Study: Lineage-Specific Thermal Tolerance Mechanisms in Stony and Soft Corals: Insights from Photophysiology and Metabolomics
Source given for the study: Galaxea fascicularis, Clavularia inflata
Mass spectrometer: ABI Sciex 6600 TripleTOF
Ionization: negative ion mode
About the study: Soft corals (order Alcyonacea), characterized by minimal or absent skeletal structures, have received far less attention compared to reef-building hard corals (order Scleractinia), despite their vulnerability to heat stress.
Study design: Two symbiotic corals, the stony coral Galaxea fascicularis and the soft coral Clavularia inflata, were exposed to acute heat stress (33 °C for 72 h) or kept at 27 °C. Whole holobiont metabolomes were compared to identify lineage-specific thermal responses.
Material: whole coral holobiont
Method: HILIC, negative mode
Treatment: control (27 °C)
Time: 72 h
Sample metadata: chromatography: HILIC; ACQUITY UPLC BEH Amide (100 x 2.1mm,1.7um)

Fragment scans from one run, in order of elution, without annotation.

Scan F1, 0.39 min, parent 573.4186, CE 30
291.164 (34)
563.403 (42)
573.422 (999)

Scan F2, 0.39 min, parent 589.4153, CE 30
307.159 (32)
573.419 (7)
589.417 (999)

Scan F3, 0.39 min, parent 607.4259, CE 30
351.184 (29)
589.414 (5)
607.430 (999)

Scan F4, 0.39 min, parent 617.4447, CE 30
335.188 (18)
607.431 (36)
617.447 (999)

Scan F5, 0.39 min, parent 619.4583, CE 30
335.190 (17)
619.458 (999)

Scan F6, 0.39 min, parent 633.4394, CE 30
351.182 (14)
619.461 (24)
633.444 (999)

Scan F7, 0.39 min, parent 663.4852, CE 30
379.216 (10)
635.457 (50)
663.485 (999)

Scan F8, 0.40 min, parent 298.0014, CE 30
159.032 (69)
218.047 (999)

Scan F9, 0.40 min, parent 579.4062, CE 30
323.167 (23)
579.409 (999)

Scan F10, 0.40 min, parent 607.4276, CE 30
323.170 (6)
351.184 (16)
607.434 (999)

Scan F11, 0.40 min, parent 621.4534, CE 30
337.182 (11)
607.433 (20)
621.456 (999)

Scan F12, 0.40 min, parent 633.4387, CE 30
351.184 (14)
621.454 (28)
631.435 (5)
633.443 (999)

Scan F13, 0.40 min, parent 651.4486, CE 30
395.212 (10)
633.441 (14)
651.453 (999)

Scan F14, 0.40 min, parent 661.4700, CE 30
379.211 (9)
651.435 (8)
651.457 (14)
659.364 (9)
661.474 (999)

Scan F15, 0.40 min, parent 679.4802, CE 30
423.242 (7)
679.483 (999)

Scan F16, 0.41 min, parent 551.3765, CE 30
295.136 (25)
551.378 (999)

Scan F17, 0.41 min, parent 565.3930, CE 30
309.152 (32)
565.395 (999)

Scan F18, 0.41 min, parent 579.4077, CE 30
323.166 (22)
579.410 (999)

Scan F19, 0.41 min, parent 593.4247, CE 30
309.151 (10)
337.185 (10)
579.407 (6)
593.425 (999)

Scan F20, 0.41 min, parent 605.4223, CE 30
323.165 (15)
593.431 (66)
603.503 (6)
605.426 (999)

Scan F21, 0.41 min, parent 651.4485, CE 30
395.208 (13)
605.422 (7)
651.450 (999)

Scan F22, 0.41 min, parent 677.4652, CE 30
395.202 (10)
651.459 (49)
677.469 (999)

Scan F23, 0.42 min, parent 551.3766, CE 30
295.138 (36)
309.176 (6)
549.619 (6)
551.379 (999)

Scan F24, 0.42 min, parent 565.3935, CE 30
309.153 (32)
565.395 (999)

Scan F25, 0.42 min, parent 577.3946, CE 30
295.137 (10)
323.168 (15)
563.605 (7)
565.398 (125)
577.397 (999)

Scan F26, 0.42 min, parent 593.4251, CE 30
309.152 (9)
337.184 (12)
593.425 (999)

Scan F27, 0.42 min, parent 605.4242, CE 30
323.166 (19)
593.428 (64)
605.425 (999)

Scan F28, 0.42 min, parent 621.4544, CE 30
337.185 (11)
605.424 (5)
621.456 (999)

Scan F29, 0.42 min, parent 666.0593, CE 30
337.190 (6)
621.456 (110)
666.060 (999)

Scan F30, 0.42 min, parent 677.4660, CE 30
395.213 (18)
666.070 (5)
677.470 (999)

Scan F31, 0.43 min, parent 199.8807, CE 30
57.977 (228)
97.916 (164)
141.908 (999)

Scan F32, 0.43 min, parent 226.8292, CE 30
96.958 (25)
99.925 (999)
102.964 (43)

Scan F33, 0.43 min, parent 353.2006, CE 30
96.959 (44)
183.014 (10)
265.143 (6)
353.203 (999)

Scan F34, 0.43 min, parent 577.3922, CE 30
295.134 (6)
323.171 (16)
577.394 (999)

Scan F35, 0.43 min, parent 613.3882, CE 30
309.150 (19)
551.365 (11)
577.374 (8)
577.392 (37)
577.431 (7)
613.393 (999)

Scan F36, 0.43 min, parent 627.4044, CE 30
323.166 (18)
565.399 (9)
613.393 (7)
625.411 (17)
627.408 (999)

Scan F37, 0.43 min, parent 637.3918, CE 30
309.150 (11)
353.178 (10)
635.358 (13)
637.396 (999)

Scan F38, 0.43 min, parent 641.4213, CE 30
309.148 (6)
579.401 (12)
637.403 (15)
637.434 (15)
637.465 (10)
641.424 (999)

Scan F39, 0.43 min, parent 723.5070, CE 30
467.270 (5)
695.478 (11)
723.507 (999)

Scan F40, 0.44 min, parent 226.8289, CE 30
99.926 (999)
153.011 (43)
226.832 (339)

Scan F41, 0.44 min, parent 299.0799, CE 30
96.960 (206)
160.037 (50)
172.003 (6)
219.049 (126)
299.078 (999)

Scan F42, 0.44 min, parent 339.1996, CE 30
183.012 (66)
339.199 (999)

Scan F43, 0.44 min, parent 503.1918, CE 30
503.195 (999)
503.386 (7)

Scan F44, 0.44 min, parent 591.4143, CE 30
309.151 (7)
591.416 (999)

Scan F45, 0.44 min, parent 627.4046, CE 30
323.164 (9)
339.201 (17)
591.404 (91)
591.424 (60)
625.417 (12)
627.407 (999)

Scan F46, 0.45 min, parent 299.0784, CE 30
96.959 (213)
126.904 (12)
160.033 (8)
160.043 (6)
183.015 (18)
184.014 (11)
185.010 (54)
186.015 (22)
218.034 (15)
219.050 (94)
223.042 (15)
297.153 (39)
297.170 (5)
299.078 (999)

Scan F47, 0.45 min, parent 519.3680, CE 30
255.233 (8)
263.132 (53)
339.198 (51)
519.371 (999)

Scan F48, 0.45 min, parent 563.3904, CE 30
265.152 (7)
281.142 (11)
307.153 (17)
309.157 (8)
519.378 (7)
563.388 (999)

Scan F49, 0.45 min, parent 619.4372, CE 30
293.182 (7)
337.183 (10)
563.404 (9)
619.443 (999)

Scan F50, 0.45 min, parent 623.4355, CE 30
311.173 (18)
325.183 (7)
339.165 (7)
621.461 (5)
623.437 (999)

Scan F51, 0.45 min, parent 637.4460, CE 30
311.166 (17)
325.184 (19)
353.180 (8)
623.427 (6)
623.448 (11)
637.449 (999)

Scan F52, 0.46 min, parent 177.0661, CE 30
52.020 (999)

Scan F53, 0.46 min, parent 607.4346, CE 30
323.166 (7)
607.435 (999)

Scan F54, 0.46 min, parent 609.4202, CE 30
325.142 (5)
353.178 (13)
607.436 (8)
609.421 (999)

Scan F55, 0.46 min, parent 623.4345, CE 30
311.167 (13)
339.162 (12)
609.418 (11)
621.454 (5)
623.436 (999)

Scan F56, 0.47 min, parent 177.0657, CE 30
50.007 (66)
52.020 (999)

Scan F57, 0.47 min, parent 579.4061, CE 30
323.169 (22)
579.410 (999)

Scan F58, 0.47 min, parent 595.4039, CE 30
339.164 (22)
579.410 (8)
595.406 (999)

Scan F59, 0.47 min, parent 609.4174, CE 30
325.146 (7)
353.177 (10)
609.422 (999)

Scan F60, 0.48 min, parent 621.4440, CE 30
339.162 (351)
609.421 (999)

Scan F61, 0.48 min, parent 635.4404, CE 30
353.179 (7)
621.417 (15)
621.459 (7)
635.439 (999)

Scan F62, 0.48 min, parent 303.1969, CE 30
79.957 (39)
96.959 (38)
119.989 (27)
174.052 (11)
200.041 (10)
216.073 (9)
303.201 (999)

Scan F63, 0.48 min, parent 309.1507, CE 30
96.959 (999)
183.010 (64)
209.027 (44)
223.044 (48)

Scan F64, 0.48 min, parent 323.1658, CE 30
96.961 (20)
183.009 (10)
184.021 (7)
209.028 (6)
237.060 (7)
309.165 (9)
323.166 (999)

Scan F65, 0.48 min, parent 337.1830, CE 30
96.960 (23)
177.000 (7)
183.011 (17)
184.019 (10)
275.171 (25)
280.116 (9)
323.166 (18)
337.182 (999)

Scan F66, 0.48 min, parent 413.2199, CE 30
80.966 (13)
96.959 (24)
413.219 (999)

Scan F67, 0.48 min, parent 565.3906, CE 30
309.151 (31)
563.595 (6)
565.392 (999)

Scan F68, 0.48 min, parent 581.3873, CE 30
325.145 (17)
565.390 (9)
581.390 (999)

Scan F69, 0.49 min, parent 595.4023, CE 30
339.160 (17)
593.424 (7)
595.405 (999)

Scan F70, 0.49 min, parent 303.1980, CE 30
79.957 (191)
80.966 (16)
96.963 (17)
119.990 (27)
172.045 (16)
174.056 (9)
202.068 (7)
216.064 (38)
246.035 (7)
275.166 (19)
301.114 (15)
303.199 (999)

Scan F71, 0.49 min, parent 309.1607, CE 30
96.959 (112)
183.009 (12)
184.018 (10)
209.024 (7)
309.158 (999)

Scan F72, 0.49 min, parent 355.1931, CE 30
183.010 (46)
184.017 (5)
355.195 (999)

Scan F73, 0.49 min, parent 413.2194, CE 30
80.965 (170)
96.008 (6)
96.959 (13)
159.969 (7)
206.010 (9)
355.195 (13)
413.221 (999)

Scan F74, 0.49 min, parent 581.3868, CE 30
325.146 (19)
579.539 (6)
581.389 (999)

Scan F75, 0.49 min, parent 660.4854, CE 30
404.245 (10)
581.394 (6)
660.488 (999)

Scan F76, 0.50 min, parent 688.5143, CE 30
660.492 (10)
688.516 (999)

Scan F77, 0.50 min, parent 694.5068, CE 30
410.238 (9)
688.507 (6)
688.525 (10)
694.508 (999)

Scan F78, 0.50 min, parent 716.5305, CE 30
694.513 (27)
716.534 (999)

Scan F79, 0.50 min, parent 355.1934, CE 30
183.011 (41)
355.195 (999)

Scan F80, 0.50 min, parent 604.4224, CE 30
348.184 (39)
602.505 (5)
604.425 (999)

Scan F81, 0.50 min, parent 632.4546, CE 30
348.183 (14)
632.457 (999)

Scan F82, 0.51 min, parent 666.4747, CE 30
410.237 (12)
660.486 (7)
666.479 (999)

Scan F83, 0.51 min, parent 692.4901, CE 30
410.231 (10)
688.512 (25)
692.495 (999)

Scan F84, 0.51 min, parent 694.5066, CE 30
410.233 (6)
692.498 (7)
694.511 (999)

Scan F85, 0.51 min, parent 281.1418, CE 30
96.961 (833)
281.145 (999)

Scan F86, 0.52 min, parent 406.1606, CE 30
124.040 (626)
156.066 (999)
341.182 (76)

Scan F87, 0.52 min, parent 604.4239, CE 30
348.184 (36)
604.426 (999)

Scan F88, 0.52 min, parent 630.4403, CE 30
348.185 (19)
604.428 (26)
630.444 (999)

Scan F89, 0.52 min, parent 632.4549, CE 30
348.183 (17)
630.441 (9)
632.457 (999)

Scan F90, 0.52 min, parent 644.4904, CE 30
388.251 (16)
644.493 (999)

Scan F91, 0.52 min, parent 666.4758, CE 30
410.234 (12)
644.493 (34)
666.479 (999)
